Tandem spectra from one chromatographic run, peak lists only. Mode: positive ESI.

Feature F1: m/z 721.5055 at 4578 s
strong (>30%): 356.3939 357.4222
medium (5-30%): 183.9994 703.6198 704.7877
weak (<5%): 597.6628 661.6849 662.6091 687.4141

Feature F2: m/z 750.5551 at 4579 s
strong (>30%): 364.2849 387.3309 390.3078 732.7466
medium (5-30%): 301.3716 361.3196 392.3459 609.6740 707.6376 733.7584

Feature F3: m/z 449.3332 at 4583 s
strong (>30%): 141.0222 142.1414 290.0367 291.2211 431.3691
medium (5-30%): 85.0793 99.1199 389.4434 413.5038 432.4725

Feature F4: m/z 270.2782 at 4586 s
strong (>30%): 253.2714
medium (5-30%): 168.1306 191.9899 210.2042 211.1917 212.1212 228.2031 234.2081 242.9890 254.2245

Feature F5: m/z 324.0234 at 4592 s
strong (>30%): 264.0785 265.0363 306.1815
medium (5-30%): 181.2266 212.1441 266.1033 267.3191 282.0188 305.3125 307.2504

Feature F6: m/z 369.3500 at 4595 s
strong (>30%): 243.1934 369.3477
medium (5-30%): 161.0905 189.0947 203.2166 233.2410 257.1906 259.1249 287.2521 351.2421

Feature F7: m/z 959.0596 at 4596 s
strong (>30%): 941.0862 942.0614 959.0657
medium (5-30%): 574.5117 576.7082 799.7614 874.8458 901.2131 923.8289 950.2232

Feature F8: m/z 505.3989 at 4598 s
strong (>30%): 445.4135 469.4863 488.5186 496.7691 497.4610
medium (5-30%): 283.2269 411.3874 420.3419 448.3454 461.5282

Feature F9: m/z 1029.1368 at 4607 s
strong (>30%): 969.1125 1010.8386 1011.9638
medium (5-30%): 426.0905 874.7937 886.5913 944.7751 985.1309 995.1995 999.1433

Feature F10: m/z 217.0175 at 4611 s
strong (>30%): 155.0103 157.0690 173.0316 199.0917
medium (5-30%): 59.0680 83.0386 115.0955 158.0207 175.2281 189.2148

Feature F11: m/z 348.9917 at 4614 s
strong (>30%): 331.2310
medium (5-30%): 97.0574 133.0090 153.0965 195.2209 203.2305 289.1199 291.2296 313.2341 330.3140

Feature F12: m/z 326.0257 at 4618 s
strong (>30%): 265.9623 266.9245 308.0505
medium (5-30%): 267.9704 284.1329 309.1367
weak (<5%): 195.0134 251.0460 264.1718 290.3267

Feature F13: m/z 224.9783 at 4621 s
strong (>30%): 207.1083
medium (5-30%): 150.1125 165.0943 166.1042 179.1710 182.1684 183.0974 208.2118
weak (<5%): 109.0370 123.0519

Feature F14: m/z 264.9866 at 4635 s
strong (>30%): 222.9768 223.9781 224.9789 264.9867
medium (5-30%): 221.9928 247.2421
weak (<5%): 95.0852 97.1009 109.1010 247.9717

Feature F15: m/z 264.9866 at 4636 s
strong (>30%): 247.2176
medium (5-30%): 94.9866 149.0999 151.0647 177.2002
weak (<5%): 109.0751 110.9581 165.1156 191.1537 248.0547

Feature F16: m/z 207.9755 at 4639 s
strong (>30%): 138.1546 151.1925 152.0952 165.2029 166.0653 166.9802 190.1417
medium (5-30%): 109.0945 147.8897 191.2128

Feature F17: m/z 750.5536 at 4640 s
strong (>30%): 364.3237 387.3232 390.3647 732.7222
medium (5-30%): 361.3470 392.4474 609.6489 693.0104 707.7264 733.4631

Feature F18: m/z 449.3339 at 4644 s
strong (>30%): 141.0836 290.1473 291.2396 431.4046
medium (5-30%): 142.1364 309.3041 389.3115 407.1500 432.3859 441.0073

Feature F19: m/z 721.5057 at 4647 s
strong (>30%): 184.0236 597.5974 661.6100 663.5996 702.7547 703.5796 704.6010 705.6251
medium (5-30%): 533.7109 660.9004

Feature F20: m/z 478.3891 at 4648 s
strong (>30%): 460.3774 461.3716
medium (5-30%): 297.2495 333.2447 391.0866 405.3585 418.9184 435.4838 443.2901 470.1679

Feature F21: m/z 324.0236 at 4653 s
strong (>30%): 263.9801 265.0120 266.0654 306.1978
medium (5-30%): 250.2556 267.1345 278.2151 282.1797 305.2711 307.2763

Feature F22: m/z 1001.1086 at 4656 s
strong (>30%): 940.9567 956.6235 982.8285 984.0284
medium (5-30%): 309.3781 669.8580 676.5838 800.7030 944.9604 954.7715

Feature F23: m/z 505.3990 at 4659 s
strong (>30%): 487.5450 497.2070
medium (5-30%): 197.1488 429.2867 445.3062 446.3438 447.3077 461.3223 462.3516 488.4474

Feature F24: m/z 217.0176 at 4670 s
strong (>30%): 155.0206 157.1130 173.0907 199.0367
medium (5-30%): 111.1238 129.9852 157.9631 158.8836 174.9741 200.0414

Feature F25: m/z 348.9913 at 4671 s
strong (>30%): 331.3412
medium (5-30%): 195.1167 247.2683 261.2160 289.1270 291.0846 305.7810 307.1689 332.1502 340.3940

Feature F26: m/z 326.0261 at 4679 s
strong (>30%): 265.9824 267.0463
medium (5-30%): 268.0558 308.1909 309.2322
weak (<5%): 238.1808 251.1904 265.2007 284.1569 290.2691

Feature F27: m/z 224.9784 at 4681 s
strong (>30%): 207.0879
medium (5-30%): 124.1232 151.1664 165.0450 165.9889 168.1832 179.0633 182.1920 183.1555 208.1848

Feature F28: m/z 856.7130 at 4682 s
strong (>30%): 183.9648
medium (5-30%): 574.6438 796.7286 797.8389 838.6061
weak (<5%): 592.4832 673.7356 771.6163 814.9617 839.6539

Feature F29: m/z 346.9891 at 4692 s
strong (>30%): 287.1710 329.3591
medium (5-30%): 177.1221 187.0621 189.1823 258.3228 288.1890 319.3848 330.2554 345.1437

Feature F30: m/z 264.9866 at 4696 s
strong (>30%): 222.9767 223.9780 264.9866
medium (5-30%): 221.9925 224.9788 247.2423
weak (<5%): 95.0852 97.1009 109.1008 135.1168

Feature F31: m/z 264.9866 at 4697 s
strong (>30%): 247.1706
medium (5-30%): 95.0183 135.0909 149.0629 163.1935 223.0925
weak (<5%): 97.1124 136.9838 151.0363 191.1207

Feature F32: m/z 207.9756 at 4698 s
strong (>30%): 207.9757
weak (<5%): 98.0957 152.0746 166.0858 190.1221

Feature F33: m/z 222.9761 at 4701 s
strong (>30%): 205.0597
medium (5-30%): 135.1314 163.0935 165.1491 177.0742 179.1388 181.0374 181.9675 186.9738 195.1317

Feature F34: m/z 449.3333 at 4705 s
strong (>30%): 290.2057 291.1294 431.3634
medium (5-30%): 141.1661 142.0672 289.0728 308.2339 389.3084 391.3120 432.2682

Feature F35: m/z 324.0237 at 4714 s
strong (>30%): 264.0184 264.9863 266.0157 306.2622
medium (5-30%): 178.9939 180.0569 181.1262 282.2699 288.3396 307.1290

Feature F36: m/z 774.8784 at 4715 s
strong (>30%): 774.8771
medium (5-30%): 184.0732

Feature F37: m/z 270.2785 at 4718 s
strong (>30%): 252.1842 253.2541
medium (5-30%): 197.2187 210.1714 212.1969 225.2692 228.2166 229.1190 234.1954 235.2474

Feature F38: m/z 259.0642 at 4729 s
strong (>30%): 241.2064
medium (5-30%): 123.1024 131.1096 156.9712 175.1711 187.1183 199.1071 215.0714 217.1541 242.2834

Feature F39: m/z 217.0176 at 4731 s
strong (>30%): 154.9575 156.9986 173.0437 199.0048
medium (5-30%): 110.9256 115.0583 129.8968 157.9805 175.1405 189.1353

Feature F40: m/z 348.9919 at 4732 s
strong (>30%): 331.2520
medium (5-30%): 253.2636 261.1969 287.3069 289.1871 291.0838 313.3659 332.2383
weak (<5%): 307.1111 347.3067

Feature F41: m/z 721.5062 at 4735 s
strong (>30%): 184.0840 597.5809 636.4279 661.4677 662.3329 663.1810 685.4053 703.4042 704.4943
medium (5-30%): 570.3328

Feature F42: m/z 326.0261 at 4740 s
strong (>30%): 265.9847 266.9229
medium (5-30%): 268.0522 284.2498 307.3569 308.2020 309.2832
weak (<5%): 282.1178 283.1760 285.0568

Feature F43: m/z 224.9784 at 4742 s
strong (>30%): 179.1527 207.0897
medium (5-30%): 123.0234 151.0897 165.1122 168.1290 182.1641 183.2096 184.0472 208.1237

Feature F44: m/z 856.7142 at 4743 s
strong (>30%): 183.9723
medium (5-30%): 797.6274 838.7692
weak (<5%): 574.4364 592.5726 771.7856 796.7630 798.6635 821.5471 839.7498

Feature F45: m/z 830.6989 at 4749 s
strong (>30%): 183.9728
medium (5-30%): 689.6865 770.6076 771.6842 812.4268 813.1993
weak (<5%): 571.7764 613.6913 754.7614 794.7817

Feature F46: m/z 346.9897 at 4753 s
strong (>30%): 329.3153
medium (5-30%): 155.1238 193.1160 265.0913 287.1474 289.1462 291.2192 303.2229 305.0177 328.3413

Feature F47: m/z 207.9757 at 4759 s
strong (>30%): 207.9758
weak (<5%): 95.9428 98.0961 125.0705 148.1121 151.1227 166.0861 190.0561 190.1577

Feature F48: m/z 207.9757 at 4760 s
strong (>30%): 116.1161 148.1868 151.1160 163.1024 166.0716 167.1715 180.2090 191.1221
medium (5-30%): 96.9706 127.8332

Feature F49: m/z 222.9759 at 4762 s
strong (>30%): 205.2085
medium (5-30%): 163.0764 165.1175 177.1208 181.0855 181.9311 187.1044 195.1915 206.1090 206.9373

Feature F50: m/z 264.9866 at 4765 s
strong (>30%): 222.9766 223.9779 264.9866
medium (5-30%): 221.9923 224.9787 247.2417
weak (<5%): 97.1009 109.1007 135.1168 247.9722

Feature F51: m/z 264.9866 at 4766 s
strong (>30%): 247.1935
medium (5-30%): 94.9974 135.0440 137.1680 149.1208 151.1588 163.2020 177.1752 207.1728
weak (<5%): 248.0894

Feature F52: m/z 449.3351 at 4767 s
strong (>30%): 290.3110 291.2666 431.4702
medium (5-30%): 99.0965 142.1685 289.3473 309.2497 361.3340 389.3838 391.2648

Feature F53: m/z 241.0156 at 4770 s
strong (>30%): 180.9810 181.9564 223.1259
medium (5-30%): 182.9557 199.0644 205.1151
weak (<5%): 153.1122 180.0844 195.2255 224.1293

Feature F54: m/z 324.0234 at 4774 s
strong (>30%): 264.0030 264.9869
medium (5-30%): 222.9766
weak (<5%): 265.9885

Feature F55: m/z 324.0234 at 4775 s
strong (>30%): 264.0918 264.9800 306.2654
medium (5-30%): 178.9967 265.9489 267.0943 268.2668 305.2051 307.2798
weak (<5%): 209.2463

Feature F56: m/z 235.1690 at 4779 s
strong (>30%): 192.9699 217.2358
medium (5-30%): 151.1200 175.0729 176.9750 179.1196 194.0475 218.0944
weak (<5%): 178.0085 207.0798

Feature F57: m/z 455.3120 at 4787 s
strong (>30%): 395.1751 437.4579 438.3853
medium (5-30%): 267.2549 315.1519 323.2086 371.1294 373.1262 397.3175 419.4731

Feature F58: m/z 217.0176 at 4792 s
strong (>30%): 155.0310 157.1296 173.0661 199.1728
medium (5-30%): 157.9755 158.9565 175.0821 181.0616 200.1831
weak (<5%): 128.9889

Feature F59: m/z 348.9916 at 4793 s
strong (>30%): 331.1219
medium (5-30%): 195.0986 221.1565 266.9915 287.1724 289.1880 290.3423 305.1314 313.2346 332.1285

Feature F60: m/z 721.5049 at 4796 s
strong (>30%): 184.0204 580.7672 637.4340 660.4151 661.4117 663.6715 703.5979 704.7025 705.5206
medium (5-30%): 597.6377

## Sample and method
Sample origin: Homo sapiens
Acquired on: LTQ Orbitrap Velos
Study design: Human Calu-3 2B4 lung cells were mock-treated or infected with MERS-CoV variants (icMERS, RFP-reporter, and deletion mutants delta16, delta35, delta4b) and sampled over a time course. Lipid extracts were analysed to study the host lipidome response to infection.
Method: lipidomics, positive mode
Time: 7 hours
Treatment: MERS-CoV delta4b mutant infection
Material: Calu-3 2B4 cells
Study: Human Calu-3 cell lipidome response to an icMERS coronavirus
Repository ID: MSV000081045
